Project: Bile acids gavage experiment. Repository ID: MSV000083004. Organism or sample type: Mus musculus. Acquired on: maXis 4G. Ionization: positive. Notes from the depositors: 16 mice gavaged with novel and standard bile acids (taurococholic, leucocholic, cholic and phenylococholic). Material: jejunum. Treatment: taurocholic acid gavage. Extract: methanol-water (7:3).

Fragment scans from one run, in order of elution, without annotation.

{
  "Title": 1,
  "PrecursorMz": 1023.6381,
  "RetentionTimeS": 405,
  "mz_values": [104.1097,184.0744,185.0776,186.0759,480.3411,485.2579,496.3359,497.3380,498.2858,498.3434,499.3483,504.3376,505.3426,518.3203,519.3207,522.3524,523.3549,524.3562,525.3571,544.3331,545.3415,546.3533,1017.6889,1018.6913,1019.6915,1020.7010,1021.7021],
  "intensity_values": [16,27,3,3,2,6,61,59,2,35,9,4,3,13,5,100,70,38,13,94,21,6,2,10,44,18,3]
}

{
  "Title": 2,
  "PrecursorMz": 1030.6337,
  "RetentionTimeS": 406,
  "mz_values": [104.1105,184.0746,496.3347,504.3398,510.3522,518.3173,522.3514,523.3544,524.3569,544.3347,545.3397],
  "intensity_values": [10,9,4,3,10,9,100,32,7,20,5]
}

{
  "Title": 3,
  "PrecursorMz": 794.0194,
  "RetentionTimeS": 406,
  "mz_values": [104.1121,105.1107,184.0709,438.2897,459.2394,485.2617,486.2708,487.2734,496.3410,497.3629,502.3226,504.3385,518.3196,519.3178,520.3240,522.2332,522.3521,523.3537,524.3621,525.3680,542.3182,544.2380,544.3348,545.3362,546.3359,547.3527,578.2827],
  "intensity_values": [27,3,3,4,2,7,6,2,9,2,2,4,16,9,2,2,80,26,5,2,2,2,100,35,6,3,2]
}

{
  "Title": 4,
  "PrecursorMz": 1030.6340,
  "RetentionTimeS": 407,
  "mz_values": [104.1103,184.0739,263.2352,337.2690,338.2734,339.2879,355.2814,459.2506,496.3358,497.3392,504.3404,505.3470,510.3536,511.3516,518.3200,519.3226,522.3535,523.3566,524.3622,544.3342,545.3361],
  "intensity_values": [12,18,6,5,2,2,2,2,8,4,3,2,12,4,40,8,100,30,5,26,6]
}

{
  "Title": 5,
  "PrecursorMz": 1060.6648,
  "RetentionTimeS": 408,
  "mz_values": [104.1106,184.0721,313.2790,480.3061,485.2523,496.3329,518.3232,522.2761,522.3524,523.3477,532.3317,539.3198,540.3230,541.3181,542.3190,544.3335,545.3344,546.3393,548.3619],
  "intensity_values": [14,3,3,5,6,3,3,2,9,2,2,3,3,3,3,100,23,9,4]
}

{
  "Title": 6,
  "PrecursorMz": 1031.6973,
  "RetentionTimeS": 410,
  "mz_values": [104.1121,184.0711,327.2859,459.2505,485.2600,496.3402,497.3357,498.3411,504.3372,510.3564,511.3455,518.3183,519.3179,520.3173,522.3516,523.3558,524.3677,544.3334,545.3397,546.3423,548.3627],
  "intensity_values": [21,14,2,3,3,8,5,3,6,10,6,38,9,5,100,24,4,41,12,3,3]
}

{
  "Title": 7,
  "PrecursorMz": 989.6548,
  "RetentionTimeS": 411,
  "mz_values": [104.1099,184.0742,337.2682,365.3074,464.3074,480.3042,496.3361,497.3398,498.3479,502.2846,504.3413,506.3269,507.2704,507.3173,508.3711,510.3563,518.3115,519.3223,520.3307,522.3523,523.2846,523.3553,524.3619,544.3410,545.3421],
  "intensity_values": [9,13,4,2,8,5,35,11,2,2,4,4,5,2,4,3,11,3,3,100,2,30,10,5,2]
}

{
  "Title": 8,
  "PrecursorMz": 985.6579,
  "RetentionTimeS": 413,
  "mz_values": [86.1012,104.1104,105.1131,184.0756,185.0770,229.1617,313.2714,464.3088,467.2884,485.7664,496.3404,497.3387,503.2826,508.2804,508.3688,510.3469,511.3376,518.3252,519.3265,520.3378,522.3510,522.5450,523.3604,524.3393,532.3380,539.3311,544.3366,545.3362],
  "intensity_values": [3,17,7,21,5,4,5,6,5,3,22,11,3,4,9,16,4,25,7,3,100,4,27,5,9,5,4,6]
}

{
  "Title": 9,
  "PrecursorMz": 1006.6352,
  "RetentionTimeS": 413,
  "mz_values": [104.1117,105.1159,184.0751,258.1095,337.2672,339.2855,459.2436,490.2881,492.3385,496.2778,496.3362,497.3383,498.3423,508.3769,509.3631,510.3506,511.3595,512.3615,518.3201,519.3243,520.3330,522.3511,523.3508,524.3607,525.3644,532.3401,533.3419,544.3471],
  "intensity_values": [38,3,31,3,4,3,3,3,3,3,100,28,7,9,3,60,18,3,24,6,5,64,25,4,3,11,3,9]
}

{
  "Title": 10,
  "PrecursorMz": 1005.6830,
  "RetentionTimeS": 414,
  "mz_values": [104.1112,184.0753,313.2756,459.2423,478.3218,486.2941,496.3405,497.3407,498.3440,504.3505,508.3705,509.3720,510.2796,510.3546,511.3054,511.3530,518.3202,519.3195,520.3282,522.3547,523.3575,532.3412,539.3140,544.3319,548.3681,570.3469,1003.7096,1005.6927],
  "intensity_values": [22,15,6,3,3,3,100,28,7,4,4,4,3,81,3,17,43,9,7,74,16,11,3,8,4,3,4,22]
}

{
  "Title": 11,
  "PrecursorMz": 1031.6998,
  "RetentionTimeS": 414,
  "mz_values": [104.1112,148.0647,184.0766,464.3121,473.2579,496.3361,497.3398,504.3386,508.3723,510.3557,511.3515,512.3599,518.3192,519.3148,520.3337,522.3553,523.3516,524.3686,532.3330,533.3320,534.3530,544.3372,545.3445,548.3701,549.3755,570.3575,613.4532,1031.6914],
  "intensity_values": [39,4,22,5,5,14,4,6,8,84,33,8,33,14,6,100,15,8,39,4,5,37,16,53,17,6,6,14]
}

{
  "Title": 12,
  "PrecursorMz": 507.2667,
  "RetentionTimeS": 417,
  "mz_values": [86.1014,104.1109,125.0035,176.9947,184.0741,195.0040,258.1057,313.2720,337.2695,492.3445,507.2691],
  "intensity_values": [3,27,6,5,100,11,2,6,7,2,4]
}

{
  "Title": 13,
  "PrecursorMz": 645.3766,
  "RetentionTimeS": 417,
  "mz_values": [106.0703,122.0655,127.0415,140.0741,152.0735,155.0170,170.0814,188.0930,189.0935,206.1020,220.0361,221.0399,268.0538,285.2724,294.0737,324.0720,341.3022,342.3053,343.3089,351.2488,542.3218,543.3310,560.3311,561.3352,562.3349,590.3475,608.3471,609.3538],
  "intensity_values": [5,10,2,8,19,2,7,56,3,12,13,3,2,2,8,3,100,29,3,6,11,4,17,6,3,4,5,3]
}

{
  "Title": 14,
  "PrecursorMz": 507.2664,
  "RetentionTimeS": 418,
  "mz_values": [86.1022,104.1111,123.1197,125.0026,155.0124,176.9931,184.0738,195.0049,313.2736,314.2701,327.2881,337.2707,507.2691],
  "intensity_values": [3,15,2,5,4,7,100,11,9,2,3,7,3]
}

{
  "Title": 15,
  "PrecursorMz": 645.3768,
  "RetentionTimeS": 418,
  "mz_values": [95.0892,107.0497,110.0661,122.0634,134.0649,140.0728,152.0723,170.0819,188.0923,189.0938,206.1025,220.0348,276.0717,294.0746,341.2559,341.3027,342.3098,343.3032,344.2539,351.2499,352.2563,542.3247,560.3330,561.3350,590.3489],
  "intensity_values": [2,2,3,6,5,15,12,4,42,3,8,15,5,10,3,100,19,2,2,16,3,11,22,6,5]
}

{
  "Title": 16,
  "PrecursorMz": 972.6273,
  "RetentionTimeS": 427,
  "mz_values": [184.0742,185.0780,341.3030,482.3184,483.3270,496.3411,506.3559,522.3525,524.3040,524.3688,525.3743,526.2945,526.3720,546.3612],
  "intensity_values": [100,5,9,4,2,3,3,6,3,83,22,3,3,4]
}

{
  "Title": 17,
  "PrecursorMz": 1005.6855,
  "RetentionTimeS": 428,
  "mz_values": [104.1108,184.0738,185.0777,341.3054,342.3036,464.3156,482.3212,483.3225,506.3563,522.3525,523.3541,524.3680,525.3715,526.2897,526.3770],
  "intensity_values": [2,61,5,9,2,3,18,4,2,13,4,100,22,6,7]
}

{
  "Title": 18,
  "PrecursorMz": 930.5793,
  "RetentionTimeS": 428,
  "mz_values": [142.0259,184.0773,198.0565,216.0627,310.3085,341.3027,342.3098,421.2738,422.2689,464.3094,465.3074,482.3213,483.3248,484.3246,546.3622],
  "intensity_values": [2,2,3,5,2,60,18,5,2,24,5,100,24,4,3]
}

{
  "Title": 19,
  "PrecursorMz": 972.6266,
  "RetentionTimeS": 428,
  "mz_values": [104.1113,142.0319,184.0741,341.3008,342.3070,421.2793,443.2542,461.2657,464.3125,465.3123,482.3283,483.3214,484.3160,496.2916,496.3357,504.3033,505.3071,522.3513,524.3680,525.3726,526.2815,526.3646,526.4054,527.3077,527.3817,544.3325,546.3676,547.3513],
  "intensity_values": [5,3,100,27,17,7,3,7,12,6,72,14,5,3,27,59,16,14,88,20,9,3,3,4,6,4,4,5]
}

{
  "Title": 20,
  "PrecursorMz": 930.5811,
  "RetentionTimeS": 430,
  "mz_values": [216.0603,310.3070,341.3022,342.3063,421.2663,422.2705,464.3156,465.3138,482.3211,483.3228,484.3214],
  "intensity_values": [7,5,59,13,5,2,22,4,100,25,3]
}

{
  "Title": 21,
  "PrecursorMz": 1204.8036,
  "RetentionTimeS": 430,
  "mz_values": [464.3126,482.3216,483.3226,484.3303,485.3318,963.5624,963.6442,964.6420,965.6439],
  "intensity_values": [2,100,25,5,2,3,31,18,7]
}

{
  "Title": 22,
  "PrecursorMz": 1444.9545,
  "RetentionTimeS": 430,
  "mz_values": [464.3082,482.3210,483.3247,484.3250,963.6429,964.6417,965.6436],
  "intensity_values": [4,100,25,4,25,11,4]
}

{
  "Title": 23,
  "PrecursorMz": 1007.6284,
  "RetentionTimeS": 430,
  "mz_values": [184.0732,341.3027,342.3083,421.2661,464.3130,465.3164,482.3225,483.3256,484.3301,504.3055,522.3542,523.3563,524.3694,525.3715,526.2922,526.3748,527.2935],
  "intensity_values": [18,15,5,3,8,2,55,13,3,2,6,2,100,28,7,5,2]
}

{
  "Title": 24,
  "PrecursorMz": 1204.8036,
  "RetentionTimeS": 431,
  "mz_values": [341.2949,464.3028,482.3211,483.3252,484.3300,504.3102,546.3500,547.3579,963.6367,964.6452,965.6390,1123.5496],
  "intensity_values": [9,4,100,30,5,5,12,4,27,19,5,4]
}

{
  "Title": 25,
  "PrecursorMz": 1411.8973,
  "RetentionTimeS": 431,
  "mz_values": [341.3052,464.3042,482.3237,483.3232,484.3355,524.3680,963.6422,964.6533,965.6428],
  "intensity_values": [4,3,100,21,5,4,13,3,3]
}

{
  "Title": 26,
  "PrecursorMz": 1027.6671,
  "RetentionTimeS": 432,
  "mz_values": [104.1118,487.2764,504.3047,524.3679,525.3715,546.3515,547.3561,548.2973,548.3571],
  "intensity_values": [11,7,2,17,3,100,31,3,4]
}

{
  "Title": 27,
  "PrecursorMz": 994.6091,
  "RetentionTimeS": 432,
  "mz_values": [104.1109,208.0015,209.1068,438.2546,482.3126,487.2770,488.2802,504.3103,516.3560,524.3700,525.3748,546.2557,546.3515,547.3575,548.3640,549.3617,673.3688],
  "intensity_values": [13,3,3,2,10,6,3,6,3,16,4,3,100,29,8,3,3]
}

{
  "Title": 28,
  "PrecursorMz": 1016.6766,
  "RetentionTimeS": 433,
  "mz_values": [496.3328,524.3669,525.3743,526.3859,534.2813,546.3490,547.3615],
  "intensity_values": [16,100,17,10,5,37,22]
}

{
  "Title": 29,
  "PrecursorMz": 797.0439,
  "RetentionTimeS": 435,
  "mz_values": [104.1105,184.0714,487.2828,488.2819,506.3557,524.3681,525.3707,526.3725,546.3499,547.3526,548.3597],
  "intensity_values": [19,15,10,2,3,100,30,5,97,34,5]
}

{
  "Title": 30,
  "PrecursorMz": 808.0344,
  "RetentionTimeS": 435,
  "mz_values": [104.1109,184.0738,487.2794,488.2837,524.3139,524.3655,525.3707,546.3486,547.3526,548.3589],
  "intensity_values": [20,10,10,4,2,9,5,100,34,7]
}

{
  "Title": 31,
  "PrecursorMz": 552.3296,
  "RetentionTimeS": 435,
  "mz_values": [104.1103,184.0749,184.1338,185.0785,198.0861,207.9987,240.0948,282.0046,283.9532,285.9603,287.9499,300.0243,302.0103,314.0229,342.2842,462.2650,463.2748,490.2761,506.3553,507.3643,524.2600,524.3698,525.2700,525.3695,526.3691,549.2975,550.3448,550.4055],
  "intensity_values": [16,100,3,5,2,3,8,4,4,6,3,5,5,3,3,3,4,3,22,5,4,36,3,11,4,4,3,3]
}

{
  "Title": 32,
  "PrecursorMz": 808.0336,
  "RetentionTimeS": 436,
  "mz_values": [104.1105,184.0742,487.2718,524.3647,525.3718,526.3646,546.3494,547.3557,548.3582],
  "intensity_values": [19,7,8,16,6,2,100,27,9]
}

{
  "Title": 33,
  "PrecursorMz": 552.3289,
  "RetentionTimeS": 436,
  "mz_values": [104.1098,105.1172,184.0747,185.0789,208.0021,222.0921,240.1041,241.9788,258.1100,283.9633,284.0358,284.0536,285.9601,298.0230,300.0141,302.0074,341.3041,462.2581,489.2697,506.3566,507.3573,524.2686,524.3677,525.3782,549.3011,549.3603,550.3060,550.3788],
  "intensity_values": [20,4,100,9,4,3,3,3,7,6,3,3,5,3,6,3,7,4,7,16,7,4,33,13,3,6,4,8]
}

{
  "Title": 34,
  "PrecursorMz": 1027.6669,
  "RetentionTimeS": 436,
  "mz_values": [104.0937,104.1105,105.1116,184.0739,341.2986,487.2812,504.2972,506.3607,524.1689,524.2633,524.3671,525.3700,526.3160,526.3772,545.3607,546.2619,546.3485,547.2764,547.3561,548.2872],
  "intensity_values": [2,17,3,5,3,6,7,2,2,2,52,15,2,3,2,2,100,2,26,4]
}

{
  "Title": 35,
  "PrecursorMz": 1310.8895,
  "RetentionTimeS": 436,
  "mz_values": [522.3418,524.3692,525.3754,526.3260,526.3751,546.3503,547.3689,1005.7225,1047.6527,1047.7327,1048.6404,1048.7401,1049.7325,1050.6971,1069.7072,1070.7325,1240.7247],
  "intensity_values": [4,100,20,3,8,24,6,3,5,32,3,22,11,5,4,3,3]
}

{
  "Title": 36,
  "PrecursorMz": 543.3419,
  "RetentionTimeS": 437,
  "mz_values": [104.1112,146.9838,341.3038,487.2762,488.2804],
  "intensity_values": [47,5,4,100,9]
}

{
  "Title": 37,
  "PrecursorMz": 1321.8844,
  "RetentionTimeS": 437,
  "mz_values": [524.3664,525.3705,526.3752,527.3704,546.3541,547.3582,1047.7483,1070.7706,1071.6638,1145.6416],
  "intensity_values": [100,24,7,5,23,24,15,5,9,5]
}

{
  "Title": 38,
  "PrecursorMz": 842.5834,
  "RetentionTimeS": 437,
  "mz_values": [104.1106,487.2755,488.2803,546.3499,547.3549,548.3549],
  "intensity_values": [18,27,6,100,27,4]
}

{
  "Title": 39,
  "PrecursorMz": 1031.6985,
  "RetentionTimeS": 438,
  "mz_values": [104.1118,177.1144,184.0764,341.3058,367.3085,425.2969,439.2859,468.3443,487.2770,488.2839,490.3296,504.3048,505.3169,506.3053,508.3357,509.3360,510.3553,524.2781,524.3679,525.3696,526.3116,546.3502,547.3516,548.2231,548.2921,548.3501,549.2928,567.1874],
  "intensity_values": [15,3,8,7,8,4,4,4,17,6,4,14,4,3,19,4,4,4,100,33,11,98,49,4,18,5,6,3]
}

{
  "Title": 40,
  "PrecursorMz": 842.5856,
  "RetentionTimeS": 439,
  "mz_values": [104.1116,341.3118,487.2779,488.2776,546.3505,547.3563,548.3555],
  "intensity_values": [20,2,30,6,100,27,7]
}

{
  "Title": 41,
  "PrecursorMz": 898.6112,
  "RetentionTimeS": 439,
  "mz_values": [104.1108,487.2780,488.2850,546.3513,547.3539,548.3011,548.3531],
  "intensity_values": [12,17,6,100,28,5,4]
}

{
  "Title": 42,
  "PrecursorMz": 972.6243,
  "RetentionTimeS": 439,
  "mz_values": [341.3027,431.2472,466.3313,468.3453,504.3029,505.3028,508.3076,522.3444,524.3110,524.3686,525.3730,526.3115,526.3767,527.3165,528.2896,546.3528,548.2906,550.3820],
  "intensity_values": [6,4,2,2,2,2,6,2,5,100,32,30,3,7,2,19,3,2]
}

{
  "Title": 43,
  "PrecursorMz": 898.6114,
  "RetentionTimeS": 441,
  "mz_values": [104.1112,487.2764,488.2856,546.3519,547.3554,548.2979,548.3571,549.2955],
  "intensity_values": [14,20,4,100,26,10,6,3]
}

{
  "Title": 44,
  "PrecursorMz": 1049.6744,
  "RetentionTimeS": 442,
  "mz_values": [104.1101,106.0545,184.0751,341.3049,342.3092,421.2688,422.2701,508.2969,509.3049,522.3492,524.3687,525.3722,526.3124,526.3707,527.3167,1047.7327],
  "intensity_values": [3,3,4,19,4,6,3,11,3,2,100,27,37,4,9,5]
}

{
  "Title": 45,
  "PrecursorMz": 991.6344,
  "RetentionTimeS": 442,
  "mz_values": [104.1142,106.0533,184.0734,294.3165,312.3276,341.3059,342.3050,354.2978,393.2953,421.2602,421.2871,423.2862,448.2847,448.3398,466.3281,467.3304,468.3369,482.3220,487.2812,506.3574,508.3069,513.2852,524.3692,525.3715,526.3138,526.3824,546.3484,548.2898],
  "intensity_values": [6,3,10,9,5,8,5,3,3,3,3,5,3,3,77,23,9,3,2,5,4,3,100,43,12,7,18,5]
}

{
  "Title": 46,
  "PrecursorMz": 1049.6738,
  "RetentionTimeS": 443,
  "mz_values": [104.1131,106.0537,184.0729,260.0553,341.3042,342.3066,354.2961,421.2692,506.3612,508.2987,509.3056,524.3690,525.3733,526.3125,526.3835,527.3156,546.3492,1047.7344],
  "intensity_values": [3,5,5,2,20,4,2,9,2,12,3,100,31,55,4,9,5,3]
}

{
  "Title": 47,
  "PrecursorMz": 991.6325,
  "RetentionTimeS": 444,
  "mz_values": [104.1070,106.0534,184.0766,186.0928,263.0456,295.3281,312.3242,313.3244,341.2665,341.3037,342.2986,375.2543,392.2878,421.2634,466.3257,467.3347,468.3379,469.3358,497.2517,508.3125,524.3704,525.3728,526.3145,527.3019,546.3530,547.3649,548.2863,573.3345],
  "intensity_values": [13,7,7,4,4,4,5,4,4,23,5,3,5,4,100,20,12,6,6,5,98,32,16,5,19,5,11,3]
}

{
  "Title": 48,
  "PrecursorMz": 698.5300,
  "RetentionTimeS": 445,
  "mz_values": [346.2701,347.2740,348.2764,375.2501,376.2503],
  "intensity_values": [100,20,2,22,5]
}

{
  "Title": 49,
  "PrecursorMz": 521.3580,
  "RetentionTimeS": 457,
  "mz_values": [104.1104,135.1209,184.0742,237.2219,258.1039,311.2584,327.1614,341.3016,342.3075,383.1866,385.1878,506.3570],
  "intensity_values": [32,2,100,4,3,3,4,2,3,4,7,4]
}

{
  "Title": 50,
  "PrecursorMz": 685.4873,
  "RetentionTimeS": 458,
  "mz_values": [135.1198,149.1344,163.1521,164.1504,183.0672,219.2120,237.2215,238.2229,311.2570,312.2589,329.2631,330.2676,338.2768,351.2466,352.2533,353.1559,353.2540,354.2568,355.1790,357.1474,357.2254,358.7278,359.1689,383.1863,384.1881,385.1828,387.1849,546.3405],
  "intensity_values": [15,9,7,7,7,12,83,11,34,23,32,7,7,73,100,7,95,28,9,8,7,8,8,58,10,73,21,8]
}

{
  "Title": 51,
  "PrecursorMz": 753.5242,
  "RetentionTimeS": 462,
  "mz_values": [103.0823,109.1065,135.0028,137.1419,164.0829,179.1161,184.0751,185.1376,221.1397,239.0917,288.0803,307.2257,313.2708,314.1600,321.2795,347.1865,351.2510,353.2550,381.1645,394.2048,397.2402,401.2624,425.2638,426.2681,427.2643,441.2906,506.9043,546.3871],
  "intensity_values": [7,5,6,5,8,6,33,5,9,5,6,7,8,6,5,5,6,5,5,6,6,20,100,31,13,5,5,6]
}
